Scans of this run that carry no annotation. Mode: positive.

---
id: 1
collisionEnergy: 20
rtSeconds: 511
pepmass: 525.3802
mz_array: [86.096, 104.107, 105.111, 184.072, 185.077, 258.110, 506.360, 507.367, 522.356, 523.362, 525.374]
intensity_array: [4, 83, 7, 100, 8, 3, 8, 4, 4, 11, 64]

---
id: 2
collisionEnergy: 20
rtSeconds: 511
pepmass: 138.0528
mz_array: [138.055]
intensity_array: [100]

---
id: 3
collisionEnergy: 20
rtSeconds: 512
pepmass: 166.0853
mz_array: [120.080]
intensity_array: [100]

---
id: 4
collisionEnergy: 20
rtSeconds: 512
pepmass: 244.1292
mz_array: [198.128, 244.132]
intensity_array: [60, 100]

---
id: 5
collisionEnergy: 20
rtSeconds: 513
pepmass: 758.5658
mz_array: [184.072, 758.570]
intensity_array: [91, 100]

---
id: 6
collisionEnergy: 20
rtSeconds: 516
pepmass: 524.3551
mz_array: [104.107, 105.112, 184.072, 185.076, 506.362, 507.362, 522.354]
intensity_array: [100, 7, 94, 7, 7, 3, 34]

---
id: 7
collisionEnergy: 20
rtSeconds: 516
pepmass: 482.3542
mz_array: [104.107, 480.348]
intensity_array: [100, 15]

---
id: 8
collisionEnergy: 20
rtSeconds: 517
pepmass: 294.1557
mz_array: [86.097, 120.081]
intensity_array: [61, 100]

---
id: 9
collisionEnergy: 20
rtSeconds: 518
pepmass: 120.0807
mz_array: [118.086]
intensity_array: [100]

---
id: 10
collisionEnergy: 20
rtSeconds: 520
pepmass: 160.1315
mz_array: [114.128]
intensity_array: [100]

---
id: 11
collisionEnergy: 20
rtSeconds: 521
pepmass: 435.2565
mz_array: [155.009, 337.276, 339.289]
intensity_array: [87, 100, 86]

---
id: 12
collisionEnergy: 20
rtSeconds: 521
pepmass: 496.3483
mz_array: [86.096, 104.107, 105.111, 184.072, 185.077, 258.108, 313.272, 478.329, 479.334]
intensity_array: [6, 94, 5, 100, 7, 3, 4, 10, 3]

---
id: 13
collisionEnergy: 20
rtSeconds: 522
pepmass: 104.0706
mz_array: [104.071]
intensity_array: [100]

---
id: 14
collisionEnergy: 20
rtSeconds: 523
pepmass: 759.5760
mz_array: [184.072, 759.574]
intensity_array: [100, 61]

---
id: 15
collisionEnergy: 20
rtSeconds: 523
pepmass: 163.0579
mz_array: [103.054, 104.071, 120.080]
intensity_array: [26, 21, 100]

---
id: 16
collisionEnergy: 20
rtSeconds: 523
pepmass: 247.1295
mz_array: [100.075, 146.080]
intensity_array: [31, 100]

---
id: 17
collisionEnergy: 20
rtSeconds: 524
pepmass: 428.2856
mz_array: [85.029, 85.101, 98.984, 155.009, 173.019, 239.236, 311.260, 313.274, 314.275, 393.241, 394.245, 426.359]
intensity_array: [12, 6, 10, 42, 8, 7, 7, 100, 17, 80, 19, 12]

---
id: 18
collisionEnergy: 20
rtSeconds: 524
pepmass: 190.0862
mz_array: [82.064, 144.081]
intensity_array: [100, 93]

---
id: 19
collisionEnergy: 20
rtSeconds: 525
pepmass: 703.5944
mz_array: [184.072, 185.076, 701.561]
intensity_array: [100, 5, 8]

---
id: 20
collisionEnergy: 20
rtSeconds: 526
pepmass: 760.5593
mz_array: [184.071, 758.568]
intensity_array: [98, 100]

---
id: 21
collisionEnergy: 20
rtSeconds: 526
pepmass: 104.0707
mz_array: [104.071]
intensity_array: [100]

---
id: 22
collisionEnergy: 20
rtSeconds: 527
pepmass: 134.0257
mz_array: [88.021]
intensity_array: [100]

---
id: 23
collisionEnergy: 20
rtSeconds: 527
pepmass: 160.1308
mz_array: [114.128]
intensity_array: [100]

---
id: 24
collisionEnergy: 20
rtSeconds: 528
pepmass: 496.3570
mz_array: [86.096, 104.107, 105.111, 184.072, 185.076, 258.111, 313.273, 478.333, 479.334]
intensity_array: [3, 83, 5, 100, 6, 3, 3, 9, 3]

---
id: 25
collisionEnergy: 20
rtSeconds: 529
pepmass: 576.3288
mz_array: [120.080, 166.085, 167.089]
intensity_array: [16, 100, 10]

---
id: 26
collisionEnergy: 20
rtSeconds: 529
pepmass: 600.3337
mz_array: [120.081, 166.086, 167.088]
intensity_array: [18, 100, 10]

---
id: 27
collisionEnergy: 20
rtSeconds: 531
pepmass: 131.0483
mz_array: [77.039, 86.097, 103.055, 105.046]
intensity_array: [21, 11, 100, 21]

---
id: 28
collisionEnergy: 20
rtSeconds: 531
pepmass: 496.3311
mz_array: [86.097, 104.107, 105.111, 166.085, 184.072, 185.076, 258.111, 313.273, 478.328, 479.334]
intensity_array: [6, 98, 8, 3, 100, 8, 3, 3, 10, 3]

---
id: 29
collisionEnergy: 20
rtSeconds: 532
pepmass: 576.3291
mz_array: [120.080, 166.085, 167.089, 576.331]
intensity_array: [16, 100, 11, 7]

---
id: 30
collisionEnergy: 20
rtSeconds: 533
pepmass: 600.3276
mz_array: [120.081, 166.085, 167.088, 600.330]
intensity_array: [18, 100, 9, 8]

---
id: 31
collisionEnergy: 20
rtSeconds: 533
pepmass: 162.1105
mz_array: [79.054, 93.070, 103.054, 107.049, 120.080, 162.112]
intensity_array: [3, 6, 29, 4, 100, 8]

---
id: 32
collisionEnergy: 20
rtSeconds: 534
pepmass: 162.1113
mz_array: [79.054, 93.070, 103.054, 105.045, 107.050, 120.080, 131.048, 162.112]
intensity_array: [4, 5, 31, 2, 4, 100, 3, 9]

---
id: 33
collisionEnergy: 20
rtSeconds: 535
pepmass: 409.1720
mz_array: [120.081, 166.085, 244.093]
intensity_array: [39, 100, 15]

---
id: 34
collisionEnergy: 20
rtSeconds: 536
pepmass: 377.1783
mz_array: [166.086, 212.094, 213.096, 214.090]
intensity_array: [2, 100, 9, 4]

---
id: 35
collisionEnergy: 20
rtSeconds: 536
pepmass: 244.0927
mz_array: [84.044]
intensity_array: [100]

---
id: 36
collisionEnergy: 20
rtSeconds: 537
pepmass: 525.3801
mz_array: [86.096, 104.107, 105.111, 116.070, 117.075, 184.072, 185.075, 258.110, 506.362, 507.364, 522.355, 523.361, 525.375]
intensity_array: [8, 100, 7, 45, 3, 97, 7, 4, 10, 3, 4, 11, 71]

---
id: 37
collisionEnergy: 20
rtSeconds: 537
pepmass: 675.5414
mz_array: [184.072, 675.546]
intensity_array: [100, 66]

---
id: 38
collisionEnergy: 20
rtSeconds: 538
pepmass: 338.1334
mz_array: [116.071, 117.075, 120.081, 166.086]
intensity_array: [100, 23, 50, 32]

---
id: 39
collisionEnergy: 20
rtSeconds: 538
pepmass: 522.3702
mz_array: [86.096, 104.107, 105.111, 116.070, 184.072, 185.073, 341.304, 506.360, 507.361, 520.341]
intensity_array: [4, 100, 3, 34, 100, 7, 3, 9, 4, 6]

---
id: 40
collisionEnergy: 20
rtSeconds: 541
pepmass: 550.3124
mz_array: [116.070, 117.074, 548.282, 550.311]
intensity_array: [100, 6, 3, 2]

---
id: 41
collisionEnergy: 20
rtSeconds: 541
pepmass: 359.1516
mz_array: [116.070, 117.074]
intensity_array: [100, 10]

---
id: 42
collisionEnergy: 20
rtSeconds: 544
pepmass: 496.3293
mz_array: [86.097, 104.107, 105.112, 116.070, 184.072, 185.076, 204.085, 258.110, 313.273, 478.330, 479.339]
intensity_array: [6, 90, 9, 6, 100, 8, 2, 3, 4, 10, 3]

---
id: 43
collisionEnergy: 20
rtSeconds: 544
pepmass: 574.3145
mz_array: [116.070, 117.073, 120.082, 166.085]
intensity_array: [100, 7, 6, 32]

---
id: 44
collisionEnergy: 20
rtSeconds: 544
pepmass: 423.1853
mz_array: [85.028, 116.071, 212.094, 423.183]
intensity_array: [41, 28, 100, 35]

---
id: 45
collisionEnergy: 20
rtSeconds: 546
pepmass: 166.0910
mz_array: [79.054, 91.054, 93.070, 103.054, 104.058, 107.049, 120.080, 121.084, 131.048]
intensity_array: [3, 2, 4, 27, 2, 3, 100, 9, 2]

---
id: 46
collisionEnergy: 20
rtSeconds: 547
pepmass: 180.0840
mz_array: [85.028]
intensity_array: [100]

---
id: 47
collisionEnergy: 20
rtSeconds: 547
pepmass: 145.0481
mz_array: [74.023]
intensity_array: [100]

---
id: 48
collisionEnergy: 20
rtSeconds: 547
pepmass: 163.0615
mz_array: [79.054, 91.054, 93.070, 103.054, 107.050, 120.080, 131.048]
intensity_array: [3, 3, 4, 27, 3, 100, 2]

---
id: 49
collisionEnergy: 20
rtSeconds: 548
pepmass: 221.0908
mz_array: [120.079, 130.064, 132.043, 157.074, 158.059, 175.085]
intensity_array: [96, 100, 53, 46, 77, 59]

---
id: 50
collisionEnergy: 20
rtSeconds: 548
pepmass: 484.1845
mz_array: [104.107, 116.070, 482.363]
intensity_array: [36, 100, 33]

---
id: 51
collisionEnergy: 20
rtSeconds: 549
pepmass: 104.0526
mz_array: [103.055]
intensity_array: [100]

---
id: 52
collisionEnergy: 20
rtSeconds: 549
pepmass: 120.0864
mz_array: [70.065, 77.039, 91.055, 93.070, 95.050, 103.055, 104.057, 105.045, 118.086]
intensity_array: [5, 28, 31, 17, 11, 100, 9, 25, 10]

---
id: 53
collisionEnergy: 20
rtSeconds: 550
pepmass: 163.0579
mz_array: [79.054, 91.054, 93.070, 103.054, 107.049, 120.080, 131.048]
intensity_array: [4, 3, 5, 28, 3, 100, 2]

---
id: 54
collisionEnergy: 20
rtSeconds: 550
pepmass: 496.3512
mz_array: [86.097, 104.107, 105.112, 116.070, 130.086, 132.102, 184.072, 185.076, 258.110, 313.273, 478.330, 479.329]
intensity_array: [4, 87, 4, 3, 19, 3, 100, 6, 2, 3, 9, 2]

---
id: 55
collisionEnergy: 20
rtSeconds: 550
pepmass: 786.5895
mz_array: [184.072, 783.569, 784.587, 786.600]
intensity_array: [98, 10, 57, 100]

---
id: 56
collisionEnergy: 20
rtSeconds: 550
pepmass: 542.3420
mz_array: [86.096, 130.086, 132.101, 133.105, 313.272, 393.242, 542.349]
intensity_array: [15, 22, 100, 7, 4, 5, 9]

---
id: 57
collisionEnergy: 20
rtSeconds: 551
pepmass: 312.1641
mz_array: [86.096, 87.100, 130.085, 132.101, 133.105]
intensity_array: [58, 3, 19, 100, 7]

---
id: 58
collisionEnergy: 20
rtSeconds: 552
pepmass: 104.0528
mz_array: [103.054]
intensity_array: [100]

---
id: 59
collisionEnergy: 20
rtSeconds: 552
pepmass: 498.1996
mz_array: [86.096, 104.107, 105.112, 130.086, 131.089, 132.101, 184.072, 185.076, 478.330, 496.341, 498.201]
intensity_array: [5, 51, 4, 87, 6, 14, 55, 4, 5, 100, 3]

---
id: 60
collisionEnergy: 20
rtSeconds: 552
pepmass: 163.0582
mz_array: [79.054, 93.070, 103.054, 107.050, 120.080, 131.049]
intensity_array: [3, 5, 28, 4, 100, 2]

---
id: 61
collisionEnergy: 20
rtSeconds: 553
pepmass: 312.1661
mz_array: [84.081, 86.096, 87.100, 130.086, 131.089, 132.101, 133.105]
intensity_array: [4, 61, 3, 37, 3, 100, 6]

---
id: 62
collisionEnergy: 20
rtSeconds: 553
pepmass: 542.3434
mz_array: [86.097, 130.086, 131.089, 132.101, 133.105, 393.240, 542.349]
intensity_array: [18, 49, 3, 100, 7, 5, 9]

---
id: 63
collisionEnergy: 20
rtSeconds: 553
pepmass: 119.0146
mz_array: [70.065, 71.070, 73.029, 77.006, 77.039, 91.055, 95.049, 103.055, 105.046]
intensity_array: [34, 53, 12, 14, 15, 33, 19, 100, 36]

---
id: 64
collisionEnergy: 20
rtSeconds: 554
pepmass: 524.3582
mz_array: [86.097, 104.107, 105.111, 116.070, 130.085, 132.102, 184.072, 185.076, 258.109, 506.360, 522.357]
intensity_array: [4, 85, 7, 6, 7, 2, 100, 7, 3, 10, 25]

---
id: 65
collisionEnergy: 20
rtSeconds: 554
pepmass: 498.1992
mz_array: [84.081, 86.096, 104.107, 105.111, 130.086, 131.089, 132.101, 184.072, 185.076, 478.332, 496.341, 498.200]
intensity_array: [2, 4, 33, 2, 100, 7, 10, 35, 2, 3, 63, 4]

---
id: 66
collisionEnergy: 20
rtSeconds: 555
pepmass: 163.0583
mz_array: [79.054, 91.054, 93.070, 103.054, 107.049, 120.080, 131.049]
intensity_array: [3, 3, 4, 26, 3, 100, 2]

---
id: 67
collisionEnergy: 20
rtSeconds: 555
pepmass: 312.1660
mz_array: [84.081, 86.096, 87.100, 130.086, 131.089, 132.101, 133.105]
intensity_array: [5, 66, 4, 56, 4, 100, 7]

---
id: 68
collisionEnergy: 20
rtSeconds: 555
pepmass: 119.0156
mz_array: [70.065, 71.069, 73.028, 77.005, 91.054, 93.070, 95.049, 103.055, 105.045]
intensity_array: [24, 66, 25, 39, 27, 22, 19, 100, 26]

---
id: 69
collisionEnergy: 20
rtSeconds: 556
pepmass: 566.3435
mz_array: [86.096, 130.085, 131.088, 132.101, 133.104, 566.344]
intensity_array: [19, 96, 6, 100, 6, 9]

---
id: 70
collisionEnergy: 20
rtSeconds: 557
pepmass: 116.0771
mz_array: [70.065, 71.069]
intensity_array: [100, 5]

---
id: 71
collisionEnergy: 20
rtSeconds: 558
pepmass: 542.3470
mz_array: [86.096, 130.086, 131.088, 132.101, 133.104, 313.272, 393.239, 542.346]
intensity_array: [18, 74, 8, 100, 9, 4, 4, 7]

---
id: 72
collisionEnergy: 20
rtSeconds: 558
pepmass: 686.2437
mz_array: [130.086, 132.101, 184.072, 506.189, 686.251]
intensity_array: [100, 7, 23, 7, 18]

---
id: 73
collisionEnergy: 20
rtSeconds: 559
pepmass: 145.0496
mz_array: [74.024]
intensity_array: [100]

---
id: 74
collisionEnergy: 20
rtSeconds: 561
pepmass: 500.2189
mz_array: [84.081, 86.096, 104.107, 105.112, 130.086, 131.089, 132.101, 133.104, 184.071, 185.075, 497.345, 498.197, 498.346, 500.216]
intensity_array: [3, 9, 12, 3, 100, 9, 42, 3, 9, 4, 16, 3, 14, 5]

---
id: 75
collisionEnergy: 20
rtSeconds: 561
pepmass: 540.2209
mz_array: [86.097, 130.086, 131.089, 132.101, 133.105, 313.276, 393.130, 393.239, 411.142, 540.223]
intensity_array: [18, 69, 6, 100, 5, 5, 5, 5, 5, 5]

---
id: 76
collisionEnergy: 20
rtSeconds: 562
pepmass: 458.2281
mz_array: [86.096, 130.086, 132.101, 456.334]
intensity_array: [24, 33, 100, 46]

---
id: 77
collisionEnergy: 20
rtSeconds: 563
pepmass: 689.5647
mz_array: [132.101, 184.072, 689.558]
intensity_array: [23, 100, 48]

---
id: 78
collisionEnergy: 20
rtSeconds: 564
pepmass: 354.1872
mz_array: [84.081, 85.028, 86.096, 97.028, 103.050, 130.085, 131.089, 132.101, 144.065, 157.061, 162.075, 223.091, 224.094, 225.090]
intensity_array: [8, 6, 14, 3, 8, 100, 10, 23, 12, 3, 4, 39, 3, 5]

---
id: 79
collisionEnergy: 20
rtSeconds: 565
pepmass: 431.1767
mz_array: [85.028, 94.065, 132.100, 136.074, 146.058, 192.065, 193.069, 209.091, 210.095, 212.094]
intensity_array: [10, 22, 10, 9, 7, 41, 12, 100, 11, 8]

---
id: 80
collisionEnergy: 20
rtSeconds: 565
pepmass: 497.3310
mz_array: [86.097, 104.107, 105.111, 130.085, 132.101, 184.072, 185.076, 258.108, 313.274, 478.331, 479.334]
intensity_array: [13, 89, 5, 5, 47, 100, 8, 3, 3, 7, 3]

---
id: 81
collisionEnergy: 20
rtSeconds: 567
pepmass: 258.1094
mz_array: [71.073, 86.096, 98.984, 104.107, 105.111, 124.999, 166.061, 184.071, 258.109]
intensity_array: [2, 21, 3, 100, 7, 27, 3, 13, 26]

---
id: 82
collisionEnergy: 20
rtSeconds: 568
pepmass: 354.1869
mz_array: [85.028, 86.096, 103.050, 130.086, 132.101, 144.065, 186.111, 223.091]
intensity_array: [64, 37, 35, 28, 86, 29, 22, 100]

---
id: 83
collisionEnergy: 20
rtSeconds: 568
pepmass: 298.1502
mz_array: [72.081, 73.084, 118.086, 119.089]
intensity_array: [52, 2, 100, 5]

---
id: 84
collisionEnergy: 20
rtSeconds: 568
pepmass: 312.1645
mz_array: [86.096, 87.100, 130.086, 132.101, 133.104]
intensity_array: [63, 3, 3, 100, 7]

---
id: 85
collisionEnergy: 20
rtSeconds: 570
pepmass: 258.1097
mz_array: [85.029, 86.096, 98.984, 104.107, 105.112, 124.999, 166.061, 184.072, 258.109]
intensity_array: [2, 20, 3, 100, 6, 29, 3, 12, 22]

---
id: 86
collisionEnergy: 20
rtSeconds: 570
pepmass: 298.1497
mz_array: [72.081, 73.084, 118.086, 119.089, 182.080]
intensity_array: [58, 3, 100, 6, 2]

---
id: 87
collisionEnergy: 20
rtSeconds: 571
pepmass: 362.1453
mz_array: [119.049, 123.043, 136.075, 137.078, 147.043, 165.053, 166.057, 182.080, 183.083]
intensity_array: [3, 6, 39, 4, 3, 39, 4, 100, 9]

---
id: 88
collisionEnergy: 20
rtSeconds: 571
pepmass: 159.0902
mz_array: [85.028, 101.060, 102.091, 103.039, 115.054, 117.057, 130.064, 132.080, 159.091]
intensity_array: [52, 3, 48, 100, 2, 2, 2, 4, 4]

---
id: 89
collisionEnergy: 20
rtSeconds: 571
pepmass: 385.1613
mz_array: [132.079, 146.059, 159.091, 182.080, 188.069, 189.073, 205.096, 206.099]
intensity_array: [2, 8, 3, 2, 100, 12, 91, 10]

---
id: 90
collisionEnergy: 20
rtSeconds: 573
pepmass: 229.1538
mz_array: [70.065, 85.028, 86.071, 114.066, 115.069, 142.085, 229.154]
intensity_array: [8, 8, 3, 100, 7, 6, 13]

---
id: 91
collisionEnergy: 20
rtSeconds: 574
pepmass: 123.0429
mz_array: [65.038, 77.039, 79.054, 81.070, 95.049, 105.045, 106.065, 107.073, 120.080, 121.088]
intensity_array: [10, 8, 100, 35, 24, 24, 58, 57, 12, 76]

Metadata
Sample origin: Homo sapiens
Mass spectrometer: Bruker Impact II QqTOF
Material: serum
Method: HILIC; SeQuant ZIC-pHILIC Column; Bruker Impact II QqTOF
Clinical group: compensated NAFLD-related cirrhosis
Sample: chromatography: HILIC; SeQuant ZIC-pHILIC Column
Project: Cirrhosis-related metabolomics study
